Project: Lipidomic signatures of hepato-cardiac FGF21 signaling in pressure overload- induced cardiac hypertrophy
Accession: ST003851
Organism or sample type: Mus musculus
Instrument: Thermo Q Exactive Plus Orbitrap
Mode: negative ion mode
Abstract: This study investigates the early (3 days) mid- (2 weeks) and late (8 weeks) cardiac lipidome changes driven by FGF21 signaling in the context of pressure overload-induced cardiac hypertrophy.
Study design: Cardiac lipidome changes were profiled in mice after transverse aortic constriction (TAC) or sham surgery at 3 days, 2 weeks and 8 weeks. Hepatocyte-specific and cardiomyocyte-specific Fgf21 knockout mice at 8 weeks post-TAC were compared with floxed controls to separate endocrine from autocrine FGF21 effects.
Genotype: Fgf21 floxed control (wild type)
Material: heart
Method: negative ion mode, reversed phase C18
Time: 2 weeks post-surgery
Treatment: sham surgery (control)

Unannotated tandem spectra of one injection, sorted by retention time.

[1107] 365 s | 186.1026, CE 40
<55.0181, 2>
<68.9486, 2>
<68.9517, 4>
<72.0121, 2>
<92.9942, 3>
<97.9297, 3>
<99.9237, 5>
<107.0916, 2>
<113.9248, 2>
<115.9196, 5>
<116.9940, 3>
<127.8880, 4>
<142.8974, 3>
<145.0755, 6>
<166.9910, 2>
<170.0713, 20>
<186.1029, 100>

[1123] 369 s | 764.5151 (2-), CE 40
<140.0103, 7>
<152.9949, 3>
<168.0410, 6>
<196.0376, 2>
<255.2326, 2>
<279.2328, 33>
<280.2359, 44>
<281.2396, 18>
<301.2163, 3>
<303.2331, 35>
<304.2364, 50>
<305.2397, 25>
<321.2517, 2>
<416.4776, 3>
<477.2784, 4>
<544.8878, 3>
<704.5408, 16>
<764.5172, 100>

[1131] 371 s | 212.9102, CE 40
<68.9941, 6>
<112.9842, 4>
<116.9944, 4>
<118.9229, 100>
<144.9897, 3>
<164.9955, 5>
<173.0011, 4>
<192.9902, 11>
<193.0081, 3>
<212.9105, 26>

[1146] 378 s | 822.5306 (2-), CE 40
<122.9827, 3>
<135.0769, 2>
<152.9947, 7>
<163.3927, 3>
<178.0897, 2>
<213.0401, 3>
<255.2325, 5>
<256.2147, 2>
<259.2422, 3>
<281.2484, 43>
<283.2638, 7>
<303.2326, 46>
<313.0941, 3>
<329.2488, 3>
<382.5833, 3>
<422.9324, 3>
<463.3314, 3>
<536.2978, 4>
<762.5368, 7>
<822.5305, 100>

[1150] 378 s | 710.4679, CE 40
<53.9246, 2>
<68.9857, 3>
<68.9889, 4>
<99.9248, 3>
<115.9194, 100>
<116.9271, 4>
<146.1052, 2>
<146.8224, 3>
<158.9745, 24>

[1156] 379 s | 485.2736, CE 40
<99.9243, 7>
<115.9194, 100>
<116.9272, 97>
<485.2729, 18>

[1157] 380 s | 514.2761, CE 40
<99.9243, 100>
<115.9193, 37>
<116.9272, 67>
<131.9142, 2>
<145.9301, 7>
<485.2726, 11>
<514.2753, 29>

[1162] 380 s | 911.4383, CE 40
<78.9575, 100>
<106.0287, 3>
<122.0005, 3>
<139.9070, 3>
<140.0108, 5>
<152.0091, 3>
<155.9021, 3>
<180.8973, 2>
<182.0223, 2>
<187.8922, 6>
<194.0211, 5>
<196.0377, 17>
<196.9283, 4>
<214.9394, 4>
<223.0682, 2>
<238.9408, 3>
<252.9570, 6>
<270.9662, 8>
<281.2505, 5>
<288.9772, 8>
<339.1274, 3>
<398.7385, 2>
<479.2959, 3>
<489.0791, 3>
<533.1995, 3>
<535.2136, 9>
<537.2283, 8>
<553.2226, 5>
<579.2043, 11>
<581.2208, 21>
<601.1899, 9>
<603.2050, 5>
<819.4311, 16>

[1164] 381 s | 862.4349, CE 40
<78.9575, 100>
<99.9241, 29>
<114.9476, 5>
<115.9194, 92>
<116.9194, 16>
<116.9271, 6>
<141.9590, 6>
<150.1399, 4>
<152.9946, 14>
<158.9742, 21>
<159.9749, 9>
<177.0184, 5>
<179.8916, 23>
<180.8998, 4>
<194.8786, 4>
<196.8945, 41>
<279.2301, 6>
<281.2497, 19>
<520.5146, 4>
<544.2141, 9>
<760.4937, 8>
<802.3920, 18>
<844.4227, 21>
<862.4343, 39>

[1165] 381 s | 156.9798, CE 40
<113.9249, 100>
<114.9328, 4>

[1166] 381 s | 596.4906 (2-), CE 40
<96.6025, 2>
<117.5413, 2>
<151.9942, 2>
<154.3514, 2>
<175.2181, 2>
<225.2218, 20>
<246.2902, 2>
<253.2176, 7>
<264.2327, 4>
<271.2268, 3>
<296.2588, 5>
<312.2534, 3>
<502.4646, 3>
<550.4847, 100>

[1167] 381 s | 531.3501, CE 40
<61.0087, 21>
<99.9242, 16>
<100.9245, 4>
<109.8629, 3>
<115.9195, 24>
<116.9194, 9>
<116.9274, 12>
<133.8599, 3>
<161.8936, 12>
<162.8924, 100>
<211.8362, 3>
<212.7891, 3>
<212.8088, 3>
<215.1856, 3>
<270.2782, 3>
<457.3510, 8>
<486.2748, 4>
<487.2887, 3>
<487.3596, 7>
<531.3514, 78>

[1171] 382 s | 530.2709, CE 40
<60.0124, 5>
<99.9244, 65>
<115.9194, 100>
<116.9273, 41>
<117.9348, 6>
<144.9222, 11>
<159.8924, 4>
<160.8918, 26>
<161.8930, 61>
<186.8865, 4>
<342.1111, 4>
<485.2723, 6>

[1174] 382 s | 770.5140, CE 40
<59.0123, 5>
<78.9576, 41>
<138.9924, 4>
<140.0105, 11>
<163.0160, 4>
<196.0369, 5>
<227.1494, 3>
<279.2321, 8>
<283.2422, 30>
<303.2339, 9>
<327.2335, 100>
<421.4673, 4>
<442.2738, 6>
<460.2827, 23>
<770.5157, 40>

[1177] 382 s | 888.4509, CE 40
<78.9575, 100>
<99.9242, 13>
<140.0110, 14>
<196.0375, 15>
<196.8947, 21>
<279.2329, 18>
<466.1899, 9>
<482.5406, 10>
<580.2109, 10>
<656.4264, 11>
<888.4485, 19>

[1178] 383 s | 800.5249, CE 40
<78.9577, 57>
<87.9208, 9>
<255.2334, 38>
<277.2173, 57>
<283.2438, 21>
<327.2333, 71>
<332.6533, 10>
<740.5293, 59>
<800.5279, 100>

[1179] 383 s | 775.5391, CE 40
<59.0122, 15>
<69.0207, 16>
<78.9575, 63>
<100.9422, 5>
<121.9994, 9>
<140.0107, 14>
<152.9947, 6>
<267.2329, 90>
<268.2372, 60>
<281.2486, 57>
<282.2523, 62>
<283.2455, 36>
<284.2476, 22>
<304.9140, 6>
<327.2336, 96>
<328.2372, 100>
<337.9902, 6>
<403.8712, 6>
<464.2797, 10>
<465.2812, 15>

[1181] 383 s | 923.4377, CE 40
<78.9575, 100>
<116.9273, 39>
<267.2332, 22>
<523.2130, 18>
<567.2027, 25>
<735.0661, 16>

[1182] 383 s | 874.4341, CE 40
<69.0859, 72>
<69.0893, 44>
<78.9574, 100>
<196.8986, 32>
<327.2344, 47>
<409.1883, 35>
<462.9620, 32>
<546.8124, 34>
<814.5448, 58>

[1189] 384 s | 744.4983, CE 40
<59.0122, 6>
<78.9574, 42>
<123.9750, 6>
<196.0383, 9>
<283.2424, 28>
<327.2336, 100>
<327.2700, 9>
<416.2558, 7>
<434.2692, 24>
<462.7695, 6>
<680.0098, 7>
<744.5018, 31>

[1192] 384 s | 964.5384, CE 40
<99.9243, 3>
<115.9193, 100>
<116.9271, 3>
<158.9744, 27>

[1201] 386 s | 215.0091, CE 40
<79.9161, 2>
<116.9941, 7>
<125.0958, 2>
<126.9981, 2>
<128.9945, 5>
<144.0078, 10>
<154.9939, 2>
<166.9914, 9>
<171.1017, 3>
<172.0043, 2>
<174.9987, 3>
<194.9865, 11>
<195.0060, 5>
<215.0101, 100>

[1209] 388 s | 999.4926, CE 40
<89.9240, 12>
<90.9222, 38>
<90.9321, 100>
<91.9300, 77>
<93.9455, 16>
<107.9250, 22>
<108.9331, 9>
<109.9407, 25>
<149.9357, 80>
<192.9285, 13>
<193.9259, 46>
<276.9735, 11>
<317.8720, 10>
<352.9480, 9>
<396.3784, 10>
<616.8880, 11>

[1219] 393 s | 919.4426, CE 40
<68.9942, 6>
<70.0730, 7>
<78.9575, 100>
<112.9843, 25>
<170.8887, 7>
<214.9408, 10>
<252.9565, 7>
<270.9674, 11>
<460.2846, 9>
<461.2879, 11>
<519.2167, 9>
<535.2162, 9>
<537.2286, 9>
<541.3322, 6>
<563.2048, 35>
<827.4340, 15>

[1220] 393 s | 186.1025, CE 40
<54.8932, 3>
<57.9189, 3>
<94.9691, 3>
<116.9945, 4>
<142.8969, 5>
<145.0757, 4>
<158.8926, 6>
<170.0719, 19>
<170.0839, 4>
<186.1029, 100>

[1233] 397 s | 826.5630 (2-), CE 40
<168.0420, 4>
<203.5105, 4>
<255.2326, 13>
<279.2323, 73>
<281.2506, 6>
<284.2935, 3>
<303.2330, 13>
<523.0356, 4>
<766.5412, 100>
<1007.3409, 4>
<1361.5886, 5>
<1533.5087, 5>

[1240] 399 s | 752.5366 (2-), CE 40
<119.8963, 3>
<168.0421, 3>
<191.4111, 4>
<227.2014, 39>
<228.2050, 31>
<229.2079, 11>
<254.6157, 3>
<255.2334, 38>
<256.2369, 31>
<257.2398, 14>
<303.2339, 5>
<414.5778, 3>
<448.9901, 3>
<690.5082, 6>
<691.5154, 8>
<692.5164, 100>
<752.5294, 6>

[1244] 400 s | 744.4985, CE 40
<67.9225, 20>
<78.9574, 56>
<112.0330, 23>
<136.8709, 20>
<187.9105, 26>
<281.2274, 100>
<325.2183, 82>
<327.2344, 59>
<436.2832, 52>
<720.8268, 23>
<744.5023, 88>

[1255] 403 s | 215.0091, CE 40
<86.0268, 2>
<106.0689, 2>
<116.9945, 5>
<125.0966, 2>
<128.9946, 7>
<144.0079, 13>
<147.0054, 3>
<166.9917, 8>
<175.0004, 5>
<194.9869, 12>
<195.0056, 4>
<215.0102, 100>

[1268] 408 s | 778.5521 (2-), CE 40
<130.9901, 2>
<168.0423, 3>
<227.2017, 4>
<228.2056, 5>
<253.2174, 36>
<254.2210, 28>
<255.2337, 27>
<256.2367, 18>
<257.2387, 10>
<281.2495, 5>
<282.2509, 3>
<716.5299, 2>
<717.5315, 9>
<718.5327, 100>

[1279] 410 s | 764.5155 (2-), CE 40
<140.0104, 10>
<141.3853, 2>
<159.5816, 1>
<168.8935, 1>
<177.1656, 2>
<196.0371, 4>
<206.8669, 2>
<229.1955, 2>
<255.2332, 35>
<256.2364, 38>
<257.2395, 13>
<262.6767, 2>
<265.6480, 2>
<279.2315, 3>
<283.2429, 7>
<284.2466, 7>
<285.2482, 4>
<327.2327, 26>
<328.2368, 35>
<329.2389, 22>
<348.4773, 2>
<452.2798, 3>
<453.2797, 6>
<454.2853, 3>
<507.2703, 2>
<641.7870, 2>
<764.5164, 100>
<1348.4194, 2>

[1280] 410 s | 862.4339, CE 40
<78.9575, 100>
<96.9683, 6>
<99.9244, 32>
<114.9477, 12>
<115.9194, 16>
<122.0507, 4>
<141.9592, 15>
<150.9072, 5>
<152.9949, 16>
<175.0038, 5>
<179.8910, 37>
<180.8997, 6>
<196.8942, 51>
<255.2337, 34>
<409.9496, 5>
<518.1987, 23>
<545.5585, 6>
<551.6341, 5>
<556.5267, 6>
<729.7351, 6>
<802.3921, 24>
<802.5834, 6>
<844.4273, 18>
<862.4347, 48>

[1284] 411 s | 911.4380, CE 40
<78.9575, 100>
<155.9019, 9>
<187.8924, 7>
<196.0370, 16>
<252.9557, 7>
<255.2342, 18>
<288.9774, 9>
<384.0695, 5>
<452.2840, 6>
<484.5545, 6>
<509.1956, 10>
<511.2102, 18>
<519.3456, 7>
<527.2045, 14>
<544.0597, 7>
<555.2021, 44>
<627.2074, 9>
<819.4293, 20>

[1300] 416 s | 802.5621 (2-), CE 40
<121.8425, 3>
<168.0423, 5>
<253.2173, 34>
<255.2334, 22>
<279.2328, 25>
<281.2488, 53>
<286.3973, 4>
<353.9731, 4>
<418.8046, 4>
<742.5408, 100>
<802.5577, 7>
<1170.2476, 4>

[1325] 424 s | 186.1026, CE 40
<97.0641, 3>
<138.9681, 3>
<145.0762, 4>
<166.9916, 7>
<170.0714, 19>
<186.1028, 100>

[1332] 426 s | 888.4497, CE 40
<62.9625, 3>
<78.9575, 100>
<80.9617, 4>
<95.0373, 3>
<96.9681, 5>
<99.9241, 20>
<114.9482, 8>
<115.9194, 13>
<141.9586, 5>
<152.9943, 17>
<163.8959, 3>
<170.1747, 3>
<179.8914, 20>
<180.8994, 6>
<196.0386, 3>
<196.8943, 28>
<241.0132, 6>
<242.0169, 4>
<243.0166, 4>
<249.1867, 3>
<281.2483, 19>
<283.2652, 8>
<284.2686, 10>
<367.7527, 3>
<420.2623, 3>
<470.5700, 4>
<544.2141, 16>
<576.9108, 3>
<588.1819, 3>
<812.1240, 4>
<828.4110, 12>
<870.4510, 12>

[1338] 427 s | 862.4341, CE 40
<78.9575, 100>
<79.0897, 2>
<96.9682, 3>
<98.9475, 6>
<99.9243, 36>
<114.9480, 8>
<115.9194, 19>
<141.9589, 13>
<152.9949, 15>
<163.8964, 4>
<179.8912, 36>
<180.8996, 7>
<196.0374, 8>
<196.8941, 50>
<255.2329, 39>
<327.2346, 4>
<372.0331, 3>
<435.1265, 5>
<516.1782, 5>
<518.1990, 24>
<536.2133, 8>
<588.1815, 4>
<714.3033, 3>
<760.5064, 5>
<802.3885, 20>
<844.4255, 23>
<862.4301, 51>

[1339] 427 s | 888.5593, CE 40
<62.9627, 4>
<78.9575, 100>
<96.9681, 7>
<98.9474, 3>
<99.9243, 28>
<110.9491, 2>
<114.9477, 8>
<115.9192, 14>
<116.9269, 4>
<141.9586, 6>
<152.9949, 12>
<163.8970, 3>
<179.8912, 25>
<180.8988, 8>
<196.0375, 4>
<196.8942, 34>
<219.9227, 3>
<222.9352, 2>
<241.0118, 3>
<247.9427, 3>
<281.2489, 22>
<283.2649, 3>
<284.2686, 5>
<304.2354, 3>
<327.2333, 2>
<441.8421, 2>
<461.1426, 3>
<542.1989, 3>
<544.2132, 19>
<562.2252, 3>
<711.5901, 2>
<745.4785, 3>
<828.4001, 13>
<845.4085, 3>
<870.4433, 13>
<888.5693, 23>

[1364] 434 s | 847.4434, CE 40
<78.9575, 66>
<96.9680, 8>
<98.9468, 5>
<99.9244, 11>
<115.9195, 28>
<116.9271, 18>
<155.1561, 5>
<179.8917, 16>
<180.8998, 9>
<196.8945, 22>
<235.9184, 7>
<236.9277, 9>
<255.2330, 19>
<281.2477, 9>
<406.9123, 6>
<756.4117, 7>
<788.0418, 6>
<847.4410, 100>

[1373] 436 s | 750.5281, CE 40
<78.9575, 100>
<104.9313, 4>
<106.0821, 4>
<152.9956, 5>
<156.0529, 3>
<156.8552, 4>
<168.0422, 27>
<255.2338, 11>
<256.2373, 16>
<257.2412, 5>
<281.2493, 22>
<282.2514, 33>
<283.2540, 18>
<284.2597, 6>
<383.4193, 4>
<689.5586, 5>
<690.5666, 48>
<750.5299, 56>
